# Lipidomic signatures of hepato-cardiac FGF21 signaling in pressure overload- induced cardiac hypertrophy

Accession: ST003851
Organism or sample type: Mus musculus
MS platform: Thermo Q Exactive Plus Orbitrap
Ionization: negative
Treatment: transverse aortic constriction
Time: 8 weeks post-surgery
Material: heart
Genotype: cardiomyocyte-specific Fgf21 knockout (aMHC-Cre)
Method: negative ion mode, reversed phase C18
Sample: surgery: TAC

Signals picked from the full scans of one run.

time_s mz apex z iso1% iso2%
427 174.9549 9.9e4 - - -
427 527.0346 6.5e4 - - -
427 333.8564 6.3e4 - - -
427 726.6458 1.7e5 - - -
427 731.4888 1.3e5 - - -
427 176.8581 1.2e5 - - -
427 330.8573 1.2e5 - - -
427 591.0476 8.1e4 - - -
427 184.8576 7.8e4 - - -
427 211.8461 6.6e4 - - -
428 200.8579 4.3e5 - - -
428 178.8577 2.7e5 - - -
428 334.8552 1.1e5 - - -
428 737.5537 6.5e4 - - -
429 896.4442 2.8e5 - - -
429 776.5429 1.7e5 - - -
429 201.8581 1.6e5 - - -
429 309.1744 1.4e5 - - -
429 950.4151 1.2e5 - - -
429 463.0224 1.1e5 - - -
429 156.9797 1.0e5 - - -
429 353.2008 8.8e4 - - -
429 760.5292 8.6e4 - - -
429 207.0111 6.0e4 - - -
430 878.4279 1.4e5 - - -
430 267.0097 1.0e5 - - -
430 894.3925 8.5e4 - - -
431 745.8450 1.2e5 - - -
431 293.1795 8.9e4 - - -
431 815.5041 1.6e5 - - -
431 799.5496 1.4e5 - - -
431 747.1867 1.1e5 - - -
431 568.4949 1.0e5 - - -
432 752.5244 1.1e5 - - -
433 327.2332 1.2e5 - - -
433 747.1777 1.1e5 - - -
434 845.4469 3.7e5 - - -
434 894.4443 3.0e5 - - -
434 850.4468 1.7e5 - - -
434 593.0434 6.0e4 - - -
434 791.5641 3.1e5 - - -
434 894.5661 3.1e5 1 57 30
434 814.5012 2.7e5 - - -
434 186.8869 1.7e5 - - -
434 210.8476 1.7e5 - - -
434 581.0444 6.8e4 - - -
435 897.4462 1.0e5 - - -
435 601.0511 6.1e4 - - -
435 675.0474 6.0e4 - - -
436 309.1745 9.3e4 - - -
436 445.0319 8.4e4 - - -
436 541.0139 6.7e4 - - -
437 827.5647 1.1e5 - - -
437 349.0132 8.7e4 - - -
437 431.0159 6.7e4 - - -
438 214.8507 1.3e5 - - -
438 298.1565 8.7e4 - - -
438 483.0454 8.4e4 - - -
438 497.0247 6.0e4 - - -
439 954.4041 1.6e5 1 52 39
439 781.5028 9.7e4 - - -
439 211.8461 8.5e4 - - -
439 527.0347 7.8e4 - - -
439 212.9972 7.5e4 - - -
439 848.5813 3.9e5 1 64 17
439 212.8486 3.4e5 - - -
439 182.8555 1.8e5 - - -
439 808.5504 1.1e5 - - -
439 188.9970 1.1e5 - - -
439 515.0148 7.2e4 - - -
439 363.0291 7.1e4 - - -
439 762.5374 6.4e4 - - -
441 178.8577 4.1e5 - - -
441 746.6147 3.1e5 - - -
441 176.8582 1.9e5 - - -
441 916.4048 1.2e5 1 66 -
441 701.5845 7.6e4 - - -
441 399.0104 6.4e4 - - -
441 577.0317 6.3e4 - - -
442 870.4603 3.1e5 1 49 -
442 725.6424 2.7e5 - - -
442 174.9549 9.0e4 - - -
442 279.1636 7.9e4 - - -
443 888.4497 4.2e5 1 65 26
443 214.8457 1.4e5 - - -
443 201.8790 8.7e4 - - -
443 543.0466 6.3e4 - - -
443 331.0227 6.2e4 - - -
443 591.0476 6.2e4 - - -
444 152.9956 6.8e4 - - -
445 840.5170 1.9e5 1 58 -
445 211.8492 1.5e5 - - -
445 181.8561 9.5e4 - - -
445 816.5563 8.7e4 - - -
445 605.0263 7.1e4 - - -
445 625.0500 6.4e4 - - -
445 435.0276 6.0e4 - - -
446 156.8935 4.0e5 - - -
446 177.8588 3.6e5 - - -
446 174.8598 3.5e5 - - -
446 920.4606 2.5e5 - - -
446 210.8478 2.1e5 - - -
446 206.8499 2.0e5 - - -
446 334.8556 1.9e5 - - -
446 837.5499 1.7e5 - - -
446 248.8256 1.7e5 - - -
446 179.8559 1.5e5 - - -
446 258.9008 1.4e5 - - -
446 207.8777 1.3e5 - - -
446 311.1635 1.3e5 - - -
446 208.8484 1.3e5 - - -
446 180.8549 1.2e5 - - -
446 734.5141 1.2e5 - - -
446 198.8635 1.1e5 - - -
446 161.9123 1.1e5 - - -
446 204.8781 1.0e5 - - -
446 205.8769 1.0e5 - - -
446 184.8576 8.0e4 - - -
446 589.0319 6.8e4 - - -
446 187.0965 6.3e4 - - -
446 231.0046 6.2e4 - - -
446 244.8228 3.1e5 - - -
446 179.8590 2.5e5 - - -
446 326.1881 2.1e5 - - -
446 182.8605 2.0e5 - - -
446 209.8490 1.9e5 - - -
446 330.8575 1.7e5 - - -
446 325.1806 1.5e5 - - -
446 150.8882 1.0e5 - - -
446 202.9928 7.5e4 - - -
446 202.8564 6.9e4 - - -
447 243.8240 2.9e5 - - -
447 240.8249 2.9e5 - - -
447 336.8563 2.6e5 - - -
447 473.2828 2.5e5 - - -
447 245.8242 2.2e5 - - -
447 333.8566 1.5e5 - - -
447 186.1125 1.5e5 - - -
447 762.5659 1.4e5 1 54 -
447 340.2036 1.3e5 - - -
447 335.8567 1.2e5 - - -
447 246.9998 1.1e5 - - -
447 742.6326 8.6e4 - - -
447 337.0296 7.8e4 - - -
447 327.1806 7.5e4 - - -
447 463.0228 7.3e4 - - -
447 495.0287 7.1e4 - - -
447 778.5404 6.1e4 - - -
448 862.5978 3.7e5 1 63 -
448 201.8581 1.9e5 - - -
448 332.8558 9.7e4 - - -
448 323.0136 9.1e4 - - -
448 235.1449 6.8e4 - - -
448 895.4433 6.3e4 - - -
449 836.5468 2.9e5 - - -
449 242.9056 2.9e5 - - -
449 242.8232 1.7e5 - - -
449 839.6192 1.2e5 1 66 -
449 279.1715 9.4e4 - - -
449 339.0084 7.2e4 - - -
449 257.0050 6.7e4 - - -
450 804.5560 3.1e5 1 51 -
450 192.9885 9.9e4 - - -
450 219.1133 9.2e4 - - -
450 176.8581 8.9e4 - - -
450 338.8580 8.3e4 - - -
450 341.0041 8.0e4 - - -
450 351.0091 8.0e4 - - -
450 243.9058 7.6e4 - - -
450 387.0268 7.6e4 - - -
450 205.0086 6.7e4 - - -
450 251.1400 6.7e4 - - -
450 403.0216 6.5e4 - - -
450 421.0118 6.3e4 - - -
450 423.0082 6.2e4 - - -
450 252.9904 6.1e4 - - -
450 529.0308 6.1e4 - - -
451 172.0967 3.8e5 - - -
451 843.5938 2.4e5 - - -
451 218.1292 8.3e4 - - -
451 216.8532 7.8e4 - - -
452 897.4604 9.8e4 1 56 -
452 230.9873 6.3e4 - - -
452 199.8502 1.8e5 - - -
452 1207.7698 1.2e5 1 66 -
452 221.1289 1.2e5 - - -
452 763.6046 1.1e5 - - -
452 291.0073 7.6e4 - - -
452 161.8882 7.6e4 - - -
453 875.5657 7.4e4 - - -
453 166.0861 7.3e4 - - -
453 814.5528 7.2e4 - - -
453 914.4556 6.3e4 - - -
453 209.0033 6.1e4 - - -
454 752.5244 1.2e5 1 54 -
454 245.8947 7.4e4 - - -
454 176.8583 6.7e4 - - -
455 243.8992 1.2e5 - - -
456 161.8928 3.5e5 - - -
456 267.0063 7.0e4 - - -
